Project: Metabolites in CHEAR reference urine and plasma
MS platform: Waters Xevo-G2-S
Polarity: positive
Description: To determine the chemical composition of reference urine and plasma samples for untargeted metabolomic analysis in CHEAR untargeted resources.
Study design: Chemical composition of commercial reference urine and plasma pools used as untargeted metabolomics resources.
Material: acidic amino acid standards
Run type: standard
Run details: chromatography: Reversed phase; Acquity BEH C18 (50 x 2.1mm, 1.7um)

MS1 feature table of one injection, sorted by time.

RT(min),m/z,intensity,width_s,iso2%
9.77,1177.525,2.2e2,14,-
9.77,157.085,1.2e2,12,-
9.79,255.016,1.4e3,15,-
9.79,257.010,6.8e2,11,-
9.79,595.211,2.2e2,7,-
9.79,157.089,1.3e2,15,-
9.79,271.951,1.2e2,8,-
9.79,125.986,1.1e2,4,-
9.81,273.036,1.3e3,21,-
9.81,1133.563,1.0e3,4,-
9.81,556.160,1.0e3,16,-
9.81,575.746,7.4e2,9,-
9.81,559.274,6.8e2,13,-
9.81,1111.429,6.5e2,6,-
9.81,538.260,5.8e2,6,-
9.81,556.354,5.7e2,23,-
9.81,556.082,5.1e2,13,-
9.81,1114.532,4.2e2,9,-
9.81,425.171,2.9e2,6,-
9.81,1178.482,2.7e2,16,-
9.81,128.065,2.0e2,12,-
9.81,120.082,2.0e2,4,-
9.81,90.526,2.0e2,8,-
9.81,627.297,1.6e2,9,-
9.81,1174.506,1.3e2,16,-
9.81,289.626,1.3e2,10,-
9.81,1134.464,1.3e2,15,-
9.81,235.169,9.5e1,13,-
9.82,274.024,1.7e2,6,-
9.82,1165.448,8.9e1,7,-
